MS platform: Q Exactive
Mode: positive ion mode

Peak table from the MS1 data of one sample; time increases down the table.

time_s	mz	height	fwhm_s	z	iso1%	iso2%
533	301.100	4.4e4	12	-	-	-
533	176.055	4.4e4	10	-	-	-
534	214.032	2.8e5	9	-	-	-
534	223.092	9.0e4	13	-	-	-
534	176.139	8.5e4	16	-	-	-
534	211.019	8.0e4	12	-	-	-
534	189.985	4.6e4	12	-	-	-
534	198.124	4.1e4	12	-	-	-
534	309.129	4.0e4	7	-	-	-
536	177.051	1.9e5	12	-	-	-
536	212.064	5.1e4	12	-	-	-
537	329.145	2.4e5	18	-	-	-
537	255.008	8.7e4	19	-	-	-
537	689.115	6.8e4	15	-	-	-
537	361.086	5.6e4	15	-	-	-
537	710.094	5.3e4	13	-	-	-
537	236.998	4.1e4	10	-	-	-
539	154.100	1.5e5	13	-	-	-
539	331.139	1.4e5	13	-	-	-
539	313.143	7.7e4	27	-	-	-
539	208.154	6.7e4	10	-	-	-
539	274.274	6.3e4	22	-	-	-
539	174.998	6.1e4	24	-	-	-
539	250.051	4.8e4	18	-	-	-
539	237.196	4.6e4	21	-	-	-
539	147.092	4.3e4	10	-	-	-
540	123.040	1.3e5	31	-	-	-
540	220.075	8.8e4	12	-	-	-
540	191.164	4.0e4	18	-	-	-
542	192.037	3.4e5	10	-	-	-
542	367.149	9.5e4	10	-	-	-
542	175.090	5.2e4	21	-	-	-
543	146.165	4.2e5	40	-	-	-
543	206.126	3.5e5	9	-	-	-
543	372.045	9.7e4	6	-	-	-
543	337.148	8.9e4	7	-	-	-
545	152.045	3.7e5	9	-	-	-
545	359.161	2.4e5	12	-	-	-
546	370.052	2.5e5	9	-	-	-
546	186.029	2.3e5	10	-	-	-
546	152.032	2.0e5	7	-	-	-
546	103.071	1.9e5	19	-	-	-
546	317.121	1.6e5	6	-	-	-
546	317.109	1.2e5	7	-	-	-
546	93.021	9.5e4	12	-	-	-
546	72.081	8.9e4	16	-	-	-
548	479.157	2.9e5	7	-	-	-
548	686.096	2.9e5	13	-	-	-
548	131.041	2.4e5	18	-	-	-
548	320.090	1.3e5	13	-	-	-
548	163.071	1.2e5	32	-	-	-
549	323.094	4.8e5	25	-	-	-
549	85.052	4.0e5	16	-	-	-
549	85.041	2.4e5	15	-	-	-
549	374.130	2.0e5	15	-	-	-
549	103.052	1.8e5	16	-	-	-
549	507.126	1.6e5	12	-	-	-
551	75.031	2.3e5	15	-	-	-
551	768.119	1.8e5	10	-	-	-
552	123.055	4.1e5	19	-	-	-
552	73.790	3.0e5	15	-	-	-
552	249.108	3.0e5	63	-	-	-
552	80.049	1.5e5	15	-	-	-
552	235.634	1.3e5	12	-	-	-
552	73.901	8.3e4	9	-	-	-
554	73.788	1.5e5	16	-	-	-
554	155.043	1.4e5	9	-	-	-
554	351.067	1.3e5	15	-	-	-
554	223.048	8.8e4	23	-	-	-
555	332.561	4.9e5	10	2	40	-
555	133.054	2.2e5	13	-	-	-
555	131.087	2.2e5	19	-	-	-
555	101.071	2.0e5	18	-	-	-
555	391.017	1.6e5	25	-	-	-
557	144.982	4.7e5	202	-	-	-
557	483.109	2.4e5	10	-	-	-
557	410.072	2.0e5	22	-	-	-
557	847.135	1.7e5	7	-	-	-
557	399.033	1.6e5	17	-	-	-
557	204.070	1.4e5	20	-	-	-
557	391.047	1.2e5	16	-	-	-
557	132.102	1.2e5	13	-	-	-
558	492.114	3.6e5	13	-	-	-
558	115.050	2.4e5	31	-	-	-
558	159.040	2.2e5	13	-	-	-
558	393.082	1.8e5	15	-	-	-
558	243.097	1.8e5	13	-	-	-
558	351.055	1.5e5	12	-	-	-
558	389.011	1.5e5	9	-	-	-
558	220.081	1.4e5	12	-	-	-
558	323.144	1.4e5	16	-	-	-
558	376.067	1.3e5	13	-	-	-
558	370.097	1.2e5	15	-	-	-
558	119.045	7.5e4	10	-	-	-
559	176.067	4.0e5	12	-	-	-
559	157.061	3.4e5	13	-	-	-
559	413.037	2.7e5	15	-	-	-
559	395.027	2.6e5	15	-	-	-
559	361.182	2.5e5	13	-	-	-
559	215.066	2.4e5	17	-	-	-
